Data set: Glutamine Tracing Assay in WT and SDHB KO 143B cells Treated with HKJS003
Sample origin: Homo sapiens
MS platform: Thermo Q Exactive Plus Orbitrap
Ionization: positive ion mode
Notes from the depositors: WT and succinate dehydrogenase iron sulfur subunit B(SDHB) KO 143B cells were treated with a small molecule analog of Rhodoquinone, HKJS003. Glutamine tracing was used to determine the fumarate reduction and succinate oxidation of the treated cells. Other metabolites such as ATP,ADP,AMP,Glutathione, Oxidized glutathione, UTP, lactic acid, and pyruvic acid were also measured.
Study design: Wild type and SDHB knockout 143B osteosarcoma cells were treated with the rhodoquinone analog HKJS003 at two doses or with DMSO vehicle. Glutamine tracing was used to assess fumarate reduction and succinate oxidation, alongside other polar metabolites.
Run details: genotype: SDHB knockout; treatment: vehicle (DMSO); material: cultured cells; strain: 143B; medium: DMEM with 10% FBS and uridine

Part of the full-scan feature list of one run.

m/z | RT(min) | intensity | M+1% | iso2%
532.411 | 2.80 | 2.9e4 | - | -
149.060 | 2.80 | 2.3e4 | - | -
89.060 | 2.82 | 5.0e4 | - | -
321.087 | 2.82 | 2.5e4 | - | -
247.079 | 2.85 | 8.7e4 | - | -
119.085 | 2.85 | 3.8e4 | - | -
122.085 | 2.85 | 3.1e4 | - | -
163.112 | 2.85 | 2.9e4 | - | -
122.081 | 2.85 | 2.2e4 | - | -
385.178 | 2.85 | 2.2e4 | - | -
169.076 | 2.87 | 3.5e5 | 10 | -
332.331 | 2.87 | 1.3e5 | 25 | -
272.295 | 2.87 | 5.0e4 | - | -
74.099 | 2.87 | 4.3e4 | - | -
152.107 | 2.87 | 2.4e4 | - | -
151.097 | 2.92 | 2.8e5 | - | -
546.401 | 2.92 | 3.0e4 | - | -
473.305 | 2.92 | 2.6e4 | - | -
312.363 | 2.94 | 8.8e4 | - | -
291.102 | 2.94 | 4.7e4 | - | -
147.055 | 2.94 | 3.7e4 | - | -
75.094 | 2.94 | 3.2e4 | - | -
227.164 | 2.94 | 3.0e4 | - | -
766.534 | 2.94 | 2.2e4 | - | -
533.443 | 2.97 | 3.6e4 | - | -
576.466 | 2.97 | 3.6e4 | - | -
185.129 | 2.97 | 2.7e4 | - | -
143.118 | 2.97 | 2.3e4 | - | -
232.191 | 2.97 | 2.3e4 | - | -
980.278 | 2.97 | 2.3e4 | - | -
186.149 | 2.97 | 2.1e4 | - | -
168.123 | 2.99 | 4.7e4 | - | -
100.040 | 2.99 | 2.6e4 | - | -
314.269 | 2.99 | 2.5e4 | - | -
218.081 | 3.02 | 1.4e5 | - | -
206.139 | 3.02 | 6.3e4 | - | -
135.103 | 3.02 | 3.0e4 | - | -
159.100 | 3.02 | 2.8e4 | - | -
114.055 | 3.02 | 2.5e4 | - | -
302.085 | 3.04 | 1.7e5 | - | -
161.071 | 3.04 | 1.4e5 | - | -
137.059 | 3.04 | 4.6e4 | - | -
198.185 | 3.04 | 2.3e4 | - | -
301.088 | 3.07 | 4.4e5 | 8 | -
299.094 | 3.07 | 3.4e5 | - | -
304.300 | 3.07 | 3.0e5 | 20 | -
284.331 | 3.07 | 7.7e4 | - | -
509.185 | 3.07 | 4.0e4 | - | -
234.185 | 3.07 | 2.8e4 | - | -
161.096 | 3.07 | 2.7e4 | - | -
163.075 | 3.07 | 2.4e4 | - | -
171.186 | 3.09 | 6.6e4 | - | -
171.138 | 3.09 | 4.5e4 | - | -
139.053 | 3.09 | 4.2e4 | - | -
139.988 | 3.09 | 3.6e4 | - | -
611.185 | 3.09 | 2.8e4 | - | -
385.178 | 3.09 | 2.4e4 | - | -
244.264 | 3.11 | 9.1e4 | - | -
283.122 | 3.11 | 8.3e4 | - | -
130.154 | 3.11 | 5.2e4 | - | -
103.087 | 3.11 | 4.6e4 | - | -
174.113 | 3.11 | 3.9e4 | - | -
260.186 | 3.11 | 3.8e4 | - | -
126.128 | 3.11 | 3.1e4 | - | -
265.129 | 3.11 | 2.7e4 | - | -
678.479 | 3.11 | 2.4e4 | - | -
138.055 | 3.14 | 4.4e4 | - | -
523.601 | 3.14 | 3.8e4 | - | -
571.461 | 3.14 | 3.0e4 | - | -
502.374 | 3.14 | 2.7e4 | - | -
148.994 | 3.14 | 2.5e4 | - | -
219.085 | 3.14 | 2.4e4 | - | -
326.378 | 3.14 | 2.4e4 | - | -
263.082 | 3.16 | 5.9e4 | - | -
182.112 | 3.16 | 5.9e4 | - | -
130.155 | 3.16 | 5.3e4 | - | -
468.390 | 3.16 | 5.2e4 | - | -
91.055 | 3.19 | 2.0e5 | - | -
428.276 | 3.19 | 9.2e4 | - | -
145.097 | 3.19 | 3.5e4 | - | -
392.288 | 3.19 | 2.4e4 | - | -
178.115 | 3.21 | 6.8e4 | - | -
251.981 | 3.21 | 2.5e4 | - | -
141.066 | 3.21 | 2.1e4 | - | -
146.060 | 3.24 | 2.8e5 | 9 | -
144.066 | 3.24 | 1.2e5 | - | -
192.069 | 3.24 | 1.1e5 | - | -
560.471 | 3.24 | 7.5e4 | - | -
150.059 | 3.24 | 4.9e4 | - | -
118.090 | 3.24 | 3.4e4 | - | -
223.169 | 3.24 | 2.4e4 | - | -
722.506 | 3.24 | 2.4e4 | - | -
105.045 | 3.26 | 9.1e4 | - | -
356.067 | 3.26 | 3.8e4 | - | -
340.394 | 3.26 | 3.1e4 | - | -
214.253 | 3.26 | 2.5e4 | - | -
105.063 | 3.26 | 2.5e4 | - | -
166.123 | 3.26 | 2.3e4 | - | -
227.164 | 3.26 | 2.2e4 | - | -
120.048 | 3.28 | 1.4e5 | - | -
